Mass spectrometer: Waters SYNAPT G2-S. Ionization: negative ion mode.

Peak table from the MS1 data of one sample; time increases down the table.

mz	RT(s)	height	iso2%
433.190	338	2.0e2	-
337.310	338	2.0e2	-
189.933	341	3.3e2	-
277.182	341	2.8e2	-
492.991	341	2.7e2	-
208.988	341	2.6e2	-
641.379	341	1.8e2	-
839.488	344	3.4e2	-
338.210	344	2.8e2	-
411.222	344	2.5e2	-
413.235	344	2.1e2	-
297.172	344	1.9e2	-
378.156	344	1.8e2	-
943.647	344	1.6e2	-
187.941	347	3.7e2	-
256.237	347	3.6e2	-
399.276	347	2.8e2	-
196.062	347	2.4e2	-
411.239	347	2.0e2	-
354.146	347	2.0e2	-
301.166	347	1.9e2	-
146.938	352	3.1e2	-
309.208	352	2.9e2	-
310.150	352	2.7e2	-
533.391	352	2.7e2	-
144.982	352	2.5e2	-
383.146	352	2.1e2	-
211.062	352	1.5e2	-
387.288	355	2.8e2	-
323.127	355	2.7e2	-
655.424	355	2.7e2	-
323.166	355	2.3e2	-
285.134	355	2.2e2	-
367.216	355	2.1e2	-
480.378	355	2.1e2	-
967.676	358	3.7e2	-
310.174	358	3.4e2	-
285.245	358	2.5e2	-
157.012	358	2.5e2	-
293.213	358	2.4e2	-
380.164	358	2.0e2	-
627.134	361	3.4e2	-
128.928	361	2.4e2	-
379.177	361	1.9e2	-
617.360	361	1.7e2	-
156.895	364	2.4e2	-
221.131	364	2.3e2	-
629.132	364	2.3e2	-
162.020	364	2.2e2	-
395.171	364	1.9e2	-
409.187	364	1.7e2	-
423.163	364	1.6e2	-
397.160	367	3.0e2	-
398.232	367	3.0e2	-
463.314	367	2.7e2	-
298.156	367	2.6e2	-
128.035	367	2.6e2	-
129.976	367	2.4e2	-
666.063	367	2.2e2	-
228.161	367	2.1e2	-
338.126	367	2.1e2	-
298.131	367	2.1e2	-
433.192	367	1.8e2	-
237.150	367	1.7e2	-
269.178	370	2.7e2	-
327.264	370	2.6e2	-
183.103	370	2.3e2	-
223.985	370	2.2e2	-
323.221	370	2.1e2	-
469.282	370	2.1e2	-
327.220	370	2.0e2	-
296.046	370	2.0e2	-
572.347	370	1.9e2	-
212.912	370	1.7e2	-
274.982	373	3.8e2	-
565.322	373	2.1e2	-
214.050	373	2.1e2	-
267.234	373	2.1e2	-
215.166	373	1.9e2	-
194.906	373	1.6e2	-
489.278	373	1.6e2	-
225.001	376	4.2e2	-
171.066	376	2.8e2	-
187.041	376	2.4e2	-
295.186	376	2.3e2	-
214.018	376	2.0e2	-
471.336	376	1.9e2	-
349.241	376	1.9e2	-
299.187	376	1.9e2	-
367.285	376	1.8e2	-
199.026	376	1.8e2	-
469.289	381	2.5e2	-
479.381	381	2.4e2	-
267.124	381	2.1e2	-
173.031	381	2.0e2	-
410.168	381	2.0e2	-
648.374	381	1.9e2	-
629.417	381	1.8e2	-
354.204	381	1.7e2	-
627.459	384	3.8e2	-
1064.658	384	3.7e2	-
411.349	384	3.6e2	-
353.163	384	3.4e2	-
310.931	384	2.8e2	-
176.960	384	2.8e2	-
323.156	384	2.3e2	-
209.084	384	2.3e2	-
547.403	384	2.3e2	-
152.035	387	2.5e2	-
93.046	387	2.2e2	-
321.173	387	2.0e2	-
227.165	387	1.9e2	-
294.138	387	1.8e2	-
492.996	387	1.6e2	-
341.107	390	3.1e2	-
527.322	390	2.4e2	-
726.390	390	2.1e2	-
171.983	390	1.7e2	-
614.399	390	1.7e2	-
294.951	393	3.9e2	-
270.213	393	3.6e2	-
557.336	393	2.5e2	-
379.217	393	2.3e2	-
333.264	393	1.8e2	-
285.172	393	1.7e2	-
239.067	396	3.4e2	-
327.268	396	2.6e2	-
961.606	396	2.3e2	-
641.475	396	1.9e2	-
493.359	396	1.9e2	-
503.325	396	1.9e2	-
267.197	399	2.7e2	-
1065.658	399	2.5e2	-
463.311	399	2.5e2	-
351.183	399	2.4e2	-
143.988	399	2.1e2	-
792.497	402	3.2e2	-
166.956	402	2.9e2	-
337.186	402	2.9e2	-
258.052	402	2.7e2	-
251.131	402	2.5e2	-
287.224	402	2.4e2	-
101.980	402	2.2e2	-
118.966	405	2.6e2	-
287.070	405	2.6e2	-
218.983	405	2.3e2	-
285.243	405	2.2e2	-
209.155	405	2.0e2	-
467.306	405	1.6e2	-
385.200	409	3.8e2	-
313.176	409	3.2e2	-
212.980	409	2.9e2	-
383.148	409	2.2e2	-
114.936	409	2.2e2	-
267.089	409	2.0e2	-
299.187	409	1.8e2	-
212.911	413	3.7e2	-
514.326	413	2.6e2	-
171.066	413	2.6e2	-
325.143	413	2.4e2	-
188.035	413	2.2e2	-
599.384	413	2.1e2	-
238.931	413	2.1e2	-
300.263	413	1.8e2	-
171.947	416	3.9e2	-
612.317	416	2.6e2	-
290.142	416	2.0e2	-
435.280	416	1.9e2	-
471.334	416	1.8e2	-
441.254	419	3.6e2	-
327.220	419	2.5e2	-
293.213	419	2.2e2	-
229.145	422	3.0e2	-
295.179	422	2.8e2	-
648.375	422	2.7e2	-
251.166	422	2.4e2	-
309.207	422	2.2e2	-
229.090	422	2.2e2	-
321.173	422	1.8e2	-
426.369	422	1.8e2	-
669.463	422	1.7e2	-
275.167	422	1.6e2	-
466.309	425	4.3e2	-
225.150	425	2.9e2	-
401.127	425	2.8e2	-
128.035	425	2.8e2	-
323.165	425	2.7e2	-
263.132	425	2.7e2	-
655.431	425	2.4e2	-
963.646	425	2.0e2	-
231.932	428	2.6e2	-
408.195	428	2.5e2	-
298.129	428	2.3e2	-
402.164	428	2.2e2	-
817.514	428	2.0e2	-
410.164	431	2.9e2	-
185.082	431	2.3e2	-
369.179	431	1.8e2	-
251.096	431	1.8e2	-
209.048	431	1.6e2	-
